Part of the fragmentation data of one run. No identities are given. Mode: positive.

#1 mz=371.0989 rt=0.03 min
strong (>30%): 355.069 285.009
medium (5-30%): 299.060 268.978 91.057
weak (<5%): 339.041 281.050 266.999 149.045

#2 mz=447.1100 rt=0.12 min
strong (>30%): 361.025 343.015
medium (5-30%): 360.030 359.028 344.996 342.016 326.983 261.073 225.043 167.055 158.963 151.041 149.045 149.023

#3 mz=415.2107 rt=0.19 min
strong (>30%): 119.035
medium (5-30%): 397.077 295.091 277.028 133.001 126.992
weak (<5%): 279.073 247.030 151.022 117.000 91.027

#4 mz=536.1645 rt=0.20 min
strong (>30%): 415.035 299.061 281.050 149.045
medium (5-30%): 359.027 344.976 341.017 239.094 223.063 221.084 167.055
weak (<5%): 326.965 225.042 184.073

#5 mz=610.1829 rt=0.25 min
strong (>30%): 355.069 285.009
medium (5-30%): 418.993 415.035 400.983 344.976 299.061 281.050 239.094 221.084 149.045 91.057
weak (<5%): 268.978 167.055

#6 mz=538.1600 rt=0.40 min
strong (>30%): 521.917 346.973 301.058 300.061 299.061 283.048 281.050 149.045
medium (5-30%): 460.950 417.035 344.976 282.052 167.055 151.041

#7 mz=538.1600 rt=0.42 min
strong (>30%): 521.163 520.269 505.086
medium (5-30%): 529.447 528.569 526.583 519.310 503.238 502.279 494.190 283.014 281.012
weak (<5%): 476.282 282.031

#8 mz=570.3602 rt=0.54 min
strong (>30%): 561.575 553.312 552.283
medium (5-30%): 570.369 562.319 558.560 557.112 547.831 540.202 535.347 534.299 526.263 517.240 510.315

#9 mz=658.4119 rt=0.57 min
strong (>30%): 649.987 641.562 640.386
medium (5-30%): 648.841 646.392 645.470 639.340 627.693 623.343 622.344 615.335 614.277 605.398 596.591

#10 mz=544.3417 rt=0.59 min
strong (>30%): 535.641 527.226 526.258
medium (5-30%): 534.518 532.269 528.057 516.392 509.289 508.311 501.250 500.266 484.273 369.194 355.205

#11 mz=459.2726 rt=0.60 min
strong (>30%): 459.272
medium (5-30%): 450.141 441.256 441.129 403.201 339.287 133.085
weak (<5%): 426.759 355.693 293.073 187.024 146.098 128.864 95.085

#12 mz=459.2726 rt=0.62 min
strong (>30%): 442.274 441.251
medium (5-30%): 450.870 450.166 448.063 436.655 431.215 424.292 423.357 415.130 413.361 403.288 399.321 397.141

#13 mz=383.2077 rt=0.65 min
strong (>30%): 365.213
medium (5-30%): 374.769 373.980 366.173 364.238 347.119 339.196 337.158 325.176 323.132 301.221 255.209 155.138
weak (<5%): 340.152

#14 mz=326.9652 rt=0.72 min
strong (>30%): 309.145 250.968
medium (5-30%): 308.191 267.227 253.147 174.951 133.013
weak (<5%): 310.200 291.181 283.134 271.182 239.135 227.143 177.150

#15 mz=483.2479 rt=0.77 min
strong (>30%): 466.162 465.151 415.216
medium (5-30%): 474.870 474.099 447.230 439.276 227.071 213.043
weak (<5%): 460.836 423.235 295.106 199.047 125.150

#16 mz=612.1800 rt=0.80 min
strong (>30%): 357.066 356.070 355.069 285.009
medium (5-30%): 402.982 301.058 299.060 287.006 286.007 283.050 281.051 239.094 221.084 149.045

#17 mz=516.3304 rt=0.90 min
strong (>30%): 102.128
medium (5-30%): 487.103 467.271 401.215 387.217 331.330 232.278 206.213 175.141 133.088 132.934
weak (<5%): 228.030

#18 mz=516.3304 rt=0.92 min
strong (>30%): 507.170 499.235 498.260 481.230
medium (5-30%): 507.804 504.032 500.173 485.054 480.390 473.385 472.310 460.296 456.290 417.336

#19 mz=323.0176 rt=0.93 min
strong (>30%): 323.018
medium (5-30%): 305.026 304.023 295.023 251.033
weak (<5%): 296.027 252.038 250.050 223.038 195.046 175.002 123.013 98.984

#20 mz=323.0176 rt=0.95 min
strong (>30%): 305.145
medium (5-30%): 306.102 304.168 295.259 293.028 288.016 287.251 281.158 279.124 263.179 261.105 223.123 210.899 201.098

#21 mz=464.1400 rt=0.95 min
strong (>30%): 404.939 337.402 123.055
medium (5-30%): 346.875 297.105 296.007 243.036

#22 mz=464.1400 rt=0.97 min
strong (>30%): 447.086 446.065
medium (5-30%): 455.985 454.933 453.186 442.435 436.274 432.970 429.204 420.019 408.245 404.233 390.200 197.043

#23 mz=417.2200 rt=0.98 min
strong (>30%): 120.089 119.085
medium (5-30%): 417.223 346.970 121.092
weak (<5%): 300.263 299.170 258.792 245.161 199.046 172.861 113.143

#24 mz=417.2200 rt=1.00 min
strong (>30%): 399.168 120.027 119.010
medium (5-30%): 408.264 401.004 400.168 395.040 381.292 374.377 373.169 297.119 296.157 295.142 121.017

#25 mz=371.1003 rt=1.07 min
strong (>30%): 355.069 285.009
medium (5-30%): 299.061 268.978 268.263 266.998 149.044 133.085 91.057
weak (<5%): 339.036 328.081 281.049 167.055 129.055

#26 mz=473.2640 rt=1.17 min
strong (>30%): 455.134 431.094 429.266
medium (5-30%): 463.989 456.046 437.274 426.408 417.261 416.282 414.233 413.195 399.101 370.431 367.137

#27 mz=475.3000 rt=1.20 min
strong (>30%): 419.193
medium (5-30%): 466.559 458.106 457.231 416.181 363.155
weak (<5%): 431.110 420.083 415.137

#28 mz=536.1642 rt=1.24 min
strong (>30%): 415.035 299.061 281.050 149.044
medium (5-30%): 520.916 359.027 344.975 341.016 239.095 223.063 221.084 167.055
weak (<5%): 326.965 225.042

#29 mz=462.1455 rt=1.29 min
strong (>30%): 445.136 444.185
medium (5-30%): 453.212
weak (<5%): 431.262 427.195 426.191 420.300 418.254 417.259 402.118 389.215 364.343 342.320 267.284

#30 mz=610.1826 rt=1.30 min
strong (>30%): 355.069 285.009
medium (5-30%): 418.994 415.035 400.983 344.974 299.061 281.050 239.094 221.084 149.044
weak (<5%): 225.043 167.055 91.057

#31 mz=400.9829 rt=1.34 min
strong (>30%): 383.230
medium (5-30%): 386.071 385.112 384.138 382.302 357.029 355.198 341.096 329.133 311.302 301.138 300.168 299.219 201.093

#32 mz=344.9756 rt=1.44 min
strong (>30%): 327.122
medium (5-30%): 329.003 328.254 326.195 233.160
weak (<5%): 317.178 314.979 313.307 309.321 301.144 282.890

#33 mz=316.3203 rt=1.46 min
strong (>30%): 299.082 298.134
medium (5-30%): 300.032 288.061 286.011 281.217 280.237 275.173 272.121 270.247 256.317 213.074 204.235 106.135

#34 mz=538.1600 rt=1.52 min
strong (>30%): 521.915 417.033 346.973 301.058 300.062 299.061 283.048 281.050 149.044
medium (5-30%): 522.915 460.951 361.026 282.051 167.055

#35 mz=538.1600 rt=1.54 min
strong (>30%): 521.135 505.084
medium (5-30%): 520.142 282.984 280.981
weak (<5%): 529.082 519.171 502.293 281.993

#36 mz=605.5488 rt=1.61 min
strong (>30%): 605.542 587.485 265.246
medium (5-30%): 597.210 589.183 588.325 569.487 561.381 545.223 508.431 507.356 456.258 267.280 247.268

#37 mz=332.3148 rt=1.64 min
strong (>30%): 315.195 314.189 284.259 122.049
medium (5-30%): 298.139 290.242 288.078 256.025 255.036 254.119 224.096 195.061 109.020 108.072

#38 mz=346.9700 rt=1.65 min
strong (>30%): 329.051 108.044
medium (5-30%): 311.042 269.978 254.045
weak (<5%): 309.722 291.113 254.835 250.959 243.774 239.079 131.137 120.966 109.047

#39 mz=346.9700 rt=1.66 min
strong (>30%): 329.104
medium (5-30%): 328.185 319.119 311.190 303.088 301.238 288.775 287.260 108.060
weak (<5%): 330.301 285.159 247.052 239.106 233.973

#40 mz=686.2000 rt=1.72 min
strong (>30%): 674.508 668.431 431.095 430.121 429.076
medium (5-30%): 677.777 669.247 651.552 642.534 588.659 357.107 356.152 343.037 341.038

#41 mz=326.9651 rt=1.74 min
strong (>30%): 326.962 98.984
medium (5-30%): 174.992
weak (<5%): 309.064 308.062 297.008 285.010 268.979 233.036 133.085 123.117 120.047 109.101 95.086

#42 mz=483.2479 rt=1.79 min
strong (>30%): 466.236 465.189 415.266
medium (5-30%): 474.434 460.327 447.294 439.295 383.142 227.177 213.144 199.104 171.067
weak (<5%): 423.202 324.811

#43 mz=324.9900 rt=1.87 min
strong (>30%): 324.986
weak (<5%): 313.003 307.152 306.034 297.009 296.026 269.129 255.155 252.038 211.130 165.088

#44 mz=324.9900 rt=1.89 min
strong (>30%): 307.228
medium (5-30%): 308.200 306.356 293.274 290.267 281.104 279.207 269.194 265.162 263.189 255.099 251.139 247.159 226.189

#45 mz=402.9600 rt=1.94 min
strong (>30%): 388.029 386.117 385.190 384.458 283.279
medium (5-30%): 387.109 368.064 367.088 359.224 357.258 347.172 345.203 284.251 282.184

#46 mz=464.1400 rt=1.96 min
strong (>30%): 447.142 446.180
medium (5-30%): 455.979 455.000 445.456 441.765 432.660 429.160 422.323 420.248 415.200 404.159 339.323 197.062

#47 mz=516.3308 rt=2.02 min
strong (>30%): 507.062 499.244 498.267 481.255
medium (5-30%): 507.956 497.574 473.214 472.238 461.703 460.244 457.239 456.095 411.953 403.330

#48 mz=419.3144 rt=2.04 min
strong (>30%): 402.108 401.261 363.156
medium (5-30%): 410.673 403.055 383.301 376.427 375.210 359.135 293.140 275.120 265.225 148.957 127.126

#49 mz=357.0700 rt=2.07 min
strong (>30%): 339.172
medium (5-30%): 340.981 340.080 338.338 321.178 316.203 313.290 299.292 286.999 285.085 268.987 267.197 245.278 227.145

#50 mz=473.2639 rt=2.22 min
strong (>30%): 456.192 455.134 413.119
medium (5-30%): 464.164 451.178 450.274 445.985 437.178 431.125 429.254 417.471 416.296 397.275 375.148

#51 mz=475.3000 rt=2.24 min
strong (>30%): 419.232
medium (5-30%): 458.260 457.202 416.168 363.159
weak (<5%): 466.397 460.311 431.183 415.306

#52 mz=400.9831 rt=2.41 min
strong (>30%): 383.217 300.148
medium (5-30%): 392.784 386.050 384.242 382.345 365.226 357.168 327.246 311.376 301.189 299.127 288.216 201.122

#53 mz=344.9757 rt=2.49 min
strong (>30%): 327.113
medium (5-30%): 328.948 328.142 326.123 313.233 233.082
weak (<5%): 335.871 317.112 314.941

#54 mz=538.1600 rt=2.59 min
strong (>30%): 521.109 505.089
medium (5-30%): 520.156 282.992 280.968
weak (<5%): 530.155 529.008 523.002 522.067 519.337 282.101

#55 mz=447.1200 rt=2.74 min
strong (>30%): 431.073 429.083
medium (5-30%): 430.104 428.151 416.278
weak (<5%): 437.889 403.167 391.175 387.171 343.038 289.154

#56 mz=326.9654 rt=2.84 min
strong (>30%): 250.950
medium (5-30%): 309.227 174.927
weak (<5%): 310.171 308.179 296.999 283.110 271.200 267.291 221.017 177.022 133.072

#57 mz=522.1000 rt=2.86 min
strong (>30%): 505.097 504.204
medium (5-30%): 513.888 512.985 505.931 503.224 500.262 487.364 478.131 461.813 201.041 184.009
weak (<5%): 485.004 479.995

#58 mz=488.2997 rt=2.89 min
strong (>30%): 471.318 470.248 415.202
medium (5-30%): 488.303 480.252 479.399 477.325 472.948 472.122 466.485 460.108 453.279 444.221 401.066

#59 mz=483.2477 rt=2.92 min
strong (>30%): 466.129 465.104 415.206
medium (5-30%): 474.828 473.974 472.221 447.084 441.167 439.133 423.349 227.117
weak (<5%): 440.242 437.134 199.112

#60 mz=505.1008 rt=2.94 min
strong (>30%): 496.466 487.229
medium (5-30%): 499.248 495.516 489.182 488.207 486.209 469.568 461.157 444.347 417.024 283.058 281.194 108.097

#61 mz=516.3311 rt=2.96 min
strong (>30%): 102.128
medium (5-30%): 398.054 283.033
weak (<5%): 207.012 144.872 110.085 109.011

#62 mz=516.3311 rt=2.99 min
strong (>30%): 507.716 499.274 498.271 481.064
medium (5-30%): 506.758 493.564 480.203 474.205 473.209 472.251 463.252 460.381 456.246 401.306

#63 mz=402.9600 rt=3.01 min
strong (>30%): 387.977 386.070 385.174 384.225 283.275
medium (5-30%): 402.956 393.934 387.016 380.939 367.180 361.156 359.200 347.154 284.336

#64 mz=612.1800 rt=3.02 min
strong (>30%): 357.066 356.070 355.069 301.058 299.061 287.005 286.009 285.009 239.094 221.084 149.045 91.057
medium (5-30%): 595.110 402.983

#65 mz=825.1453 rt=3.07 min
strong (>30%): 808.265 807.093
medium (5-30%): 811.227 799.214 797.518 789.419 780.476 749.522 737.672 726.686 640.559 639.472 626.562 625.673

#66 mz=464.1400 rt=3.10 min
strong (>30%): 446.002 404.937
medium (5-30%): 389.711 296.854 280.205 278.188 258.812 197.858 183.995 138.875 128.023 126.964 91.055

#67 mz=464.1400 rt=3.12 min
strong (>30%): 447.131 446.117
medium (5-30%): 456.276 429.271 369.993
weak (<5%): 453.403 442.760 420.120 418.276 405.899 404.113 363.242 361.257 196.953

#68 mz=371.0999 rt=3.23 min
strong (>30%): 355.069 285.009
medium (5-30%): 371.099 268.977 268.264 149.045 111.044 91.057
weak (<5%): 299.060 281.050 266.998 167.055 133.086 128.953

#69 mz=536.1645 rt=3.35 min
strong (>30%): 415.036 299.061 281.051 149.045
medium (5-30%): 359.028 344.976 341.017 239.095 223.063 221.084 167.055
weak (<5%): 520.917 326.965 225.043

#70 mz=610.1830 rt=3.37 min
strong (>30%): 355.069 299.061 285.009 221.084 149.044
medium (5-30%): 418.994 415.034 400.983 344.976 281.050 268.978 239.094 167.055 91.057

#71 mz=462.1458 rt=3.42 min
strong (>30%): 445.101
medium (5-30%): 452.919 444.164
weak (<5%): 453.661 418.222 406.333 403.003 402.310

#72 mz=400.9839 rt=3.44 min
strong (>30%): 392.668 385.944 383.255 300.137 299.166
medium (5-30%): 391.672 384.164 382.271 365.277 341.147 327.087 301.178 283.304 201.068

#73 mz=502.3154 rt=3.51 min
strong (>30%): 485.320 484.278
medium (5-30%): 494.208 493.165 467.334 466.095 442.175 415.204 361.277 281.138
weak (<5%): 472.153 458.269 431.402 425.112

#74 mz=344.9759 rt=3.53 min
strong (>30%): 327.092
medium (5-30%): 328.959 328.101 326.127
weak (<5%): 315.037 313.193 309.287 288.323 285.130 245.044

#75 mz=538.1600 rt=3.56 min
strong (>30%): 521.122 505.097
medium (5-30%): 520.250 282.991 281.996 281.012
weak (<5%): 529.106 521.957 519.446

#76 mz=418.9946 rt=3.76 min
strong (>30%): 401.107 363.133 275.126
medium (5-30%): 402.997 402.259 400.373 383.310 377.220 375.231 359.283 293.228 283.028 149.029 127.120

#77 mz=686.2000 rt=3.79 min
strong (>30%): 431.060 430.065 429.105
medium (5-30%): 669.204 668.286 357.088 356.142 355.125 343.077 340.953
weak (<5%): 600.884 579.299 342.066 221.094

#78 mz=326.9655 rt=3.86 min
strong (>30%): 309.165 250.950 221.064 177.067 133.040
medium (5-30%): 308.171 283.141 265.108 239.120 174.971 89.059
weak (<5%): 297.055 251.934 195.076

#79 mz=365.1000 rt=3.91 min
strong (>30%): 347.057 329.023
medium (5-30%): 356.765 348.079 346.323 337.207 335.133 330.201 324.046 319.154 309.225 203.048 185.047
weak (<5%): 331.230

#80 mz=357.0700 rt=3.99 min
strong (>30%): 348.673 340.230 339.172 268.981
medium (5-30%): 347.866 341.093 322.066 321.008 314.218 311.264 287.080 268.011 267.173 245.154

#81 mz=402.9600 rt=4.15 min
strong (>30%): 386.188 385.212
medium (5-30%): 394.443 393.673 387.999 387.177 384.325 375.218 373.218 359.130 343.162 327.034 283.333 266.919

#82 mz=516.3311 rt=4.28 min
strong (>30%): 102.128
medium (5-30%): 448.152 384.369 205.117 158.964 133.085 107.967
weak (<5%): 421.937 102.864

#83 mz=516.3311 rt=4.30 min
strong (>30%): 499.285 498.278 379.928
medium (5-30%): 508.171 507.388 504.251 485.573 481.306 460.328 456.553 451.491 431.032 373.277 327.277

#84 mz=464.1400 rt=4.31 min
strong (>30%): 404.940
medium (5-30%): 445.999 444.698 443.111 422.952 418.208 349.822 224.817 217.130 138.036 118.067

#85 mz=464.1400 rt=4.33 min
strong (>30%): 447.206 446.134
medium (5-30%): 458.056 455.851 455.082 453.158 434.111 429.277 420.302 403.847 327.891
weak (<5%): 404.952 335.229 296.208

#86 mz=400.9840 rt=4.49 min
strong (>30%): 392.756 386.038 384.264 383.225 382.448 371.208
medium (5-30%): 391.958 373.294 357.229 355.215 301.168 300.229 299.235 227.196

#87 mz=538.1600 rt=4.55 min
strong (>30%): 417.034 346.973 301.058 300.061 299.061 283.048 281.050 149.044
medium (5-30%): 521.916 361.025 344.975 282.050 167.055 151.041

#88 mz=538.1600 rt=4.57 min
strong (>30%): 521.150 505.080
medium (5-30%): 520.407 282.983 281.006
weak (<5%): 522.082 519.466 282.017

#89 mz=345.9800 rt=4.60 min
strong (>30%): 328.051 108.044
medium (5-30%): 310.040 270.957 268.978 239.081
weak (<5%): 345.979 328.087 317.093 311.024 294.993 258.030 179.066 151.073

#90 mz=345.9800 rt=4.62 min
strong (>30%): 328.079
medium (5-30%): 329.135 327.331 301.947
weak (<5%): 337.724 330.057 239.116 108.065

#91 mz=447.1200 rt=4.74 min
strong (>30%): 431.077
medium (5-30%): 438.122 430.232 429.101 417.153
weak (<5%): 438.809 343.042 307.122 174.865

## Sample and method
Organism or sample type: Homo sapiens
Acquired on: LTQ Orbitrap Velos
Preparation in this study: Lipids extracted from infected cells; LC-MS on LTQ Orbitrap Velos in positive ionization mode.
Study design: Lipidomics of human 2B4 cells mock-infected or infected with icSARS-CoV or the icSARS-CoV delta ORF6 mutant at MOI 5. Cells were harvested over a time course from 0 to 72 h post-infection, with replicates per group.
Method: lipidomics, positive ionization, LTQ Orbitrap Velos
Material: cells
Time: 36 h post-infection
Dose: MOI 5
Treatment: icSARS-CoV infection
Strain: 2B4
Project: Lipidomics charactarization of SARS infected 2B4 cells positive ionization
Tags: proteomics
